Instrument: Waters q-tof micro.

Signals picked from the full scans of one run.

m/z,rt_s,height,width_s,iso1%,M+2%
976.620,376,3.2e3,4,-,-
819.204,376,2.3e3,2,-,-
924.611,376,3.3e3,3,-,-
926.619,376,2.1e3,3,31,-
819.349,376,1.9e3,2,-,-
819.504,376,1.5e3,2,46,-
902.620,376,1.4e3,3,-,-
841.149,376,1.0e4,3,20,-
838.673,376,2.4e3,1,-,-
877.722,377,7.7e3,4,-,-
977.628,377,2.3e3,3,-,-
926.639,377,1.7e3,2,-,-
819.519,377,1.4e3,2,-,-
925.620,377,3.9e3,3,-,-
854.699,377,5.4e3,5,-,-
810.640,377,1.7e3,2,-,-
866.692,378,4.7e3,2,-,-
855.704,378,3.0e3,4,-,-
866.708,378,3.2e3,2,-,-
689.595,378,1.4e3,2,-,-
873.747,378,1.4e3,2,-,-
973.649,378,1.4e3,4,-,-
855.655,378,3.0e3,3,-,-
854.676,379,1.1e4,1,-,-
1024.778,379,5.3e3,3,69,25
184.074,379,4.0e3,5,-,-
855.691,379,3.5e3,2,-,-
842.717,379,4.5e3,3,-,-
973.665,379,2.6e3,1,51,-
810.674,379,1.8e3,1,-,-
612.606,379,1.5e3,2,50,-
721.721,379,1.4e3,1,-,-
878.668,379,5.0e3,3,54,-
633.639,379,2.9e3,2,-,-
678.507,379,2.4e3,2,-,-
678.004,379,1.6e3,3,58,-
688.590,380,4.1e3,4,32,-
790.671,380,4.0e3,2,53,12
854.665,380,7.0e3,4,-,-
656.633,380,3.2e3,2,40,-
791.668,380,1.6e3,3,-,-
692.669,380,7.3e3,3,50,18
850.639,380,4.0e3,2,-,-
656.638,380,2.8e3,3,46,-
674.642,380,2.7e3,3,56,-
802.626,380,2.4e3,1,-,-
948.745,380,7.2e3,4,-,-
696.631,380,2.6e3,3,44,-
696.624,381,2.2e3,2,-,-
874.634,381,1.7e3,3,40,-
904.712,381,1.5e3,3,-,-
949.749,381,4.4e3,4,35,-
923.715,381,1.6e3,2,-,-
852.653,381,9.9e3,3,-,-
923.729,381,2.3e3,5,39,-
839.703,382,2.2e3,2,-,-
655.566,382,1.5e3,2,-,-
661.576,382,5.3e3,2,-,-
860.699,382,3.5e3,4,52,-
838.719,382,3.1e3,2,-,-
722.515,382,1.8e3,3,-,-
680.669,382,1.1e4,3,50,15
842.700,382,1.9e3,3,-,-
660.572,383,1.2e4,3,-,-
922.729,383,3.4e3,8,-,-
662.573,383,2.4e3,2,-,-
666.649,383,2.2e3,3,36,-
880.721,383,6.1e3,2,51,26
1050.792,383,5.6e3,3,69,25
824.618,383,2.6e3,3,43,-
708.501,384,2.2e3,2,50,-
974.760,384,9.5e3,3,74,-
338.343,384,2.8e3,16,-,-
896.703,384,1.9e3,2,-,-
858.698,385,7.8e3,3,52,-
884.712,385,6.7e3,3,-,-
828.663,385,3.7e3,1,-,-
1000.775,385,9.6e3,3,69,31
843.730,385,4.3e3,2,48,-
885.715,385,4.0e3,3,43,-
854.695,385,3.9e3,2,48,-
870.750,386,4.0e3,2,65,-
871.751,386,2.3e3,2,-,-
855.710,386,1.7e3,4,-,-
972.743,386,2.5e3,3,76,-
633.636,386,1.7e3,3,-,-
326.376,386,1.5e3,3,-,-
829.709,386,4.7e3,3,-,-
708.510,386,3.0e3,8,50,-
828.647,386,2.0e3,2,-,-
789.611,386,1.9e3,2,46,-
841.713,387,2.2e3,3,-,-
670.604,387,1.8e3,2,-,-
815.619,387,1.5e3,3,71,-
789.598,387,1.4e3,3,-,-
828.687,387,2.9e3,5,-,-
810.662,387,2.2e3,2,56,-
805.574,387,2.2e3,3,48,-
831.721,387,1.7e3,2,-,-
784.644,388,1.7e3,2,50,-
831.589,388,1.6e3,3,-,-
949.748,388,1.7e3,2,39,-
839.699,388,4.8e3,3,55,34
832.688,388,5.9e3,3,40,-
856.716,388,3.9e3,3,-,-
1026.789,388,3.6e3,3,59,-
694.682,388,2.9e3,2,48,-
829.686,388,3.1e3,1,-,-
760.587,388,1.5e3,3,-,-
907.699,388,1.4e3,1,-,-
948.740,389,2.9e3,4,-,-
855.671,389,1.6e3,1,-,-
857.718,389,2.2e3,3,-,-
832.723,389,1.4e3,2,-,-
946.729,389,5.3e3,2,53,-
676.658,389,1.4e3,4,-,-
326.379,389,1.5e3,15,-,-
671.610,390,2.7e3,2,-,-
670.613,390,8.5e3,2,41,-
630.620,390,4.9e3,3,51,13
648.628,390,4.0e3,3,55,-
706.681,390,2.6e3,3,54,-
676.667,390,1.8e3,4,-,-
686.589,390,3.9e3,3,54,-
880.714,390,3.6e3,2,67,24
706.687,390,2.6e3,2,-,-
686.584,390,4.4e3,2,48,-
721.508,390,3.4e3,13,-,-
646.613,391,8.9e3,2,40,-
682.684,391,2.4e3,3,47,-
851.693,391,2.0e3,3,-,-
923.732,391,1.4e3,3,-,-
624.631,391,1.1e4,2,40,13
662.586,391,5.5e3,2,36,13
700.601,391,2.6e3,3,-,-
722.511,391,2.0e3,21,-,-
662.650,391,1.6e3,3,-,-
684.626,392,3.6e3,3,59,17
644.634,392,3.3e3,2,52,-
826.671,392,2.2e3,2,60,-
226.952,392,1.8e3,11,-,-
1076.809,392,3.9e3,3,71,22
607.507,392,3.7e3,3,53,-
644.644,392,1.7e3,1,-,-
662.578,392,1.5e3,1,-,-
643.579,393,6.0e3,2,-,-
623.482,393,8.7e3,3,44,18
630.583,393,6.4e3,2,55,13
367.337,393,4.9e3,2,34,-
385.348,393,4.9e3,3,-,-
668.655,393,1.7e3,3,53,-
975.762,393,1.4e3,2,-,-
644.581,393,2.3e3,3,-,-
836.696,394,4.7e3,3,51,-
814.713,394,3.4e3,3,-,-
948.743,395,7.4e3,4,62,-
618.619,395,7.0e3,3,44,-
636.631,395,4.3e3,3,45,-
674.587,395,5.8e3,2,41,-
694.683,395,3.6e3,3,-,-
852.666,395,1.4e3,1,-,-
658.612,395,1.0e4,3,60,-
816.647,395,2.2e3,2,-,-
774.673,395,2.1e3,2,44,-
800.693,395,2.0e3,2,57,-
800.679,395,1.6e3,3,70,-
817.637,396,1.6e3,1,-,-
896.709,396,1.5e3,3,-,-
786.656,396,4.6e3,2,-,-
631.564,396,1.4e3,3,52,-
846.296,396,4.6e3,3,-,-
847.295,396,4.0e3,2,85,23
699.589,396,2.3e3,3,55,-
647.549,396,2.2e3,2,-,-
894.697,396,7.0e3,3,54,-
673.574,397,2.9e3,4,-,-
790.558,397,1.9e3,4,42,-
792.623,397,1.9e3,3,-,-
663.535,397,1.8e3,3,-,-
715.563,397,1.6e3,3,-,-
668.618,397,1.4e3,3,50,-
920.712,397,4.9e3,4,62,-
807.593,397,3.3e3,4,63,-
673.582,397,2.9e3,2,-,-
672.626,397,2.4e3,3,31,-
565.557,397,6.9e3,2,35,-
583.566,397,4.0e3,2,-,-
766.602,397,1.8e3,2,-,-
313.276,397,4.7e3,2,18,-
880.681,397,1.9e3,3,67,-
826.716,397,1.9e3,3,-,-
621.521,397,5.8e3,3,44,16
791.614,397,3.1e3,3,-,-
1188.114,397,1.9e3,2,98,-
760.642,398,4.1e3,2,48,-
765.601,398,3.8e3,2,-,-
781.577,398,3.7e3,3,53,22
788.666,398,2.4e3,3,41,-
827.702,398,2.3e3,1,-,-
584.570,398,1.7e3,3,-,-
1026.792,398,3.0e3,3,77,39
634.651,398,3.2e3,5,43,-
708.510,398,2.1e3,3,-,-
692.701,398,1.4e3,4,-,-
647.557,399,3.4e3,4,47,-
1078.823,399,2.8e3,2,57,22
673.564,399,1.6e3,1,-,-
656.631,399,1.4e3,3,-,-
936.666,399,1.6e3,2,-,-
868.678,399,5.3e3,3,56,29
663.532,400,3.0e3,2,54,-
962.681,400,1.6e3,2,-,-
951.763,400,3.1e3,4,45,-
1052.806,400,8.9e3,2,64,24
831.719,400,1.6e3,2,-,-
689.564,400,1.8e3,1,-,-
950.759,401,4.9e3,4,-,-
832.701,401,3.3e3,2,-,-
708.523,401,2.0e3,1,-,-
760.584,401,1.8e3,5,-,-
634.657,401,2.7e3,2,-,-
608.638,401,1.4e3,2,-,-
721.513,401,3.5e3,3,-,-
817.623,401,1.9e3,3,-,-
998.758,402,1.8e3,3,-,-
757.577,402,6.6e3,6,55,21
731.556,402,6.6e3,2,-,-
708.509,402,2.2e3,1,-,-
731.561,402,6.5e3,3,57,22
705.546,402,2.7e3,3,-,-
710.632,402,7.9e3,4,58,26
715.587,402,5.0e3,3,-,-
737.650,402,4.3e3,7,66,23
684.615,402,2.9e3,3,42,-
751.655,402,1.6e3,2,60,-
741.602,403,4.5e3,7,55,-
689.574,403,2.1e3,2,-,-
764.674,403,1.4e3,3,-,-
676.661,403,5.6e3,3,46,10
856.683,403,4.2e3,3,-,-
716.595,403,3.1e3,3,-,-
638.644,403,2.0e3,1,42,-
865.708,403,1.9e3,3,55,44
734.709,403,2.7e3,3,-,-
783.586,403,2.2e3,1,-,-
226.954,403,1.7e3,3,-,-
763.672,403,1.5e3,2,-,-
698.645,404,1.1e4,3,50,15
658.652,404,9.2e3,3,43,-
878.821,404,7.0e3,2,55,20
714.619,404,6.3e3,2,-,-
734.717,404,3.2e3,3,63,-
904.834,404,2.8e3,3,65,-
762.662,405,4.0e3,4,-,-
767.616,405,2.5e3,3,-,-
1078.823,405,2.0e3,2,68,-
783.593,405,4.3e3,3,47,-
832.667,405,1.5e3,1,-,-
803.685,405,1.4e3,2,-,-
736.647,405,8.0e3,6,-,-
338.342,406,2.8e3,17,-,-
778.674,406,1.4e3,2,-,-
852.645,406,3.1e3,3,59,-
1024.773,406,1.7e3,3,65,-
777.670,406,1.5e3,7,-,-
550.595,406,2.3e3,2,55,-
694.681,407,6.6e3,3,46,-
694.685,407,7.0e3,2,43,-
912.741,407,3.6e3,3,61,-
723.728,407,1.4e3,2,68,-
676.655,407,1.8e3,3,-,-
924.743,407,2.7e3,3,64,25
384.362,407,1.5e3,9,-,-
764.672,408,1.4e3,2,-,-
904.835,408,2.0e3,3,73,-
856.712,408,1.5e3,3,-,-
789.678,408,1.6e3,3,-,-
790.573,409,1.7e3,2,-,-
855.668,409,1.4e3,2,-,-
1000.773,409,2.9e3,3,81,-
783.591,409,2.8e3,2,-,-
841.734,409,1.5e3,2,40,-
862.715,409,3.8e3,2,39,-
1054.822,409,3.4e3,3,63,-
831.661,409,1.5e3,3,-,-
721.508,410,3.3e3,8,-,-
833.617,410,2.1e3,2,-,-
809.604,410,1.7e3,4,64,-
817.631,410,1.4e3,1,74,-
860.710,411,6.6e3,2,53,-
886.726,411,6.0e3,3,58,21
1078.818,411,2.0e3,3,62,-
884.745,411,1.6e3,3,51,-
721.494,411,1.4e3,1,-,-
990.790,411,1.6e3,6,-,-
723.565,411,1.7e3,3,-,-
678.676,412,4.1e3,2,45,14
858.731,412,3.1e3,5,44,-
789.673,412,1.7e3,2,-,-
712.647,412,1.4e3,3,-,-
845.743,412,1.8e3,2,60,-
771.572,412,6.7e3,3,-,-
699.055,412,3.5e3,1,-,-
974.753,412,2.3e3,2,56,-
754.691,412,7.1e3,3,57,15
702.637,412,4.4e3,2,-,-
698.869,412,3.9e3,1,11,-
790.562,412,2.3e3,14,-,-
772.576,413,2.8e3,3,21,-
384.363,413,1.7e3,5,-,-
950.760,413,2.3e3,3,57,-
750.660,413,1.6e3,3,-,-
724.638,414,1.6e3,3,-,-
814.690,414,2.1e3,3,-,-
1080.839,414,1.9e3,3,-,-
832.716,414,4.1e3,3,48,21
920.311,414,4.0e3,2,-,-
922.312,414,3.3e3,2,66,31
921.299,414,2.3e3,2,-,-
887.690,415,7.9e3,3,57,-
710.713,415,5.8e3,3,45,-
690.619,415,5.3e3,2,39,-
788.673,415,4.4e3,4,-,-
901.645,416,3.3e3,3,-,-
197.080,416,2.0e3,3,-,-
910.755,416,1.7e3,2,79,-
384.358,416,1.5e3,2,-,-
924.757,416,1.4e3,2,-,-
885.671,416,3.1e3,3,78,-
1002.786,416,2.7e3,4,78,-
902.660,416,1.7e3,4,-,-
976.773,416,7.5e3,3,68,-
952.767,416,2.1e3,1,-,-
1028.803,417,3.2e3,3,56,-
1080.853,417,1.6e3,1,-,-
844.678,417,1.6e3,2,-,-
705.596,417,1.4e3,1,-,-
845.670,417,1.8e3,2,-,-
929.763,417,2.0e3,2,-,-
819.646,418,1.8e3,2,-,-
646.649,418,4.4e3,2,49,11
922.722,418,4.1e3,2,51,-
835.622,418,4.0e3,3,46,26
948.741,418,3.1e3,3,62,-
722.713,418,2.0e3,2,-,-
686.643,418,5.4e3,2,-,-
1054.818,418,3.6e3,4,76,-
702.614,418,3.3e3,2,-,-
664.659,418,3.3e3,3,51,-
814.692,418,4.1e3,3,54,27
819.657,418,2.6e3,3,-,-
743.594,418,1.8e3,2,-,-
696.644,418,1.6e3,1,55,-
820.650,418,1.5e3,3,-,-
226.951,419,1.9e3,18,-,-
952.772,419,9.8e3,5,62,22
717.576,419,2.2e3,2,53,-
696.653,419,1.9e3,3,46,-
701.601,419,1.8e3,1,-,-
788.675,419,3.4e3,4,-,-
793.632,419,2.4e3,4,-,-
871.735,419,1.8e3,3,68,-
727.624,419,1.7e3,1,37,-
809.606,419,3.3e3,3,-,-
950.759,420,5.0e3,2,62,-
721.506,420,3.1e3,23,-,-
794.631,420,1.7e3,2,-,-
721.499,420,2.4e3,2,-,-
810.610,420,1.8e3,4,53,-
1000.770,420,1.4e3,3,65,-
898.744,420,1.4e3,2,-,-
1080.836,421,2.6e3,2,66,30
964.707,421,1.8e3,1,-,-
990.714,421,1.5e3,2,-,-
896.709,421,7.5e3,2,55,-
898.729,421,1.9e3,2,-,-
938.695,421,1.4e3,3,-,-
922.727,421,5.3e3,5,59,-
964.693,421,1.8e3,1,61,-
1026.779,422,2.3e3,3,70,-
1053.805,422,1.5e3,3,-,-
1052.807,422,2.1e3,3,85,-
886.683,423,1.7e3,2,-,-
787.610,423,2.8e3,5,-,-
793.708,423,1.7e3,4,57,-
848.692,423,2.5e3,2,-,-
849.691,424,2.5e3,1,-,-
932.867,424,2.4e3,3,-,-
786.609,424,6.6e3,5,-,-
722.509,424,1.7e3,10,-,-
792.703,424,5.1e3,4,-,-
769.632,424,8.1e3,6,66,-
906.849,424,8.1e3,3,66,27
779.687,424,5.7e3,3,54,18
805.704,424,4.8e3,5,45,-
636.660,424,2.2e3,1,48,-
766.687,424,8.1e3,3,39,10
578.584,424,2.7e3,3,50,-
600.569,424,2.0e3,3,-,-
933.860,424,1.5e3,4,50,-
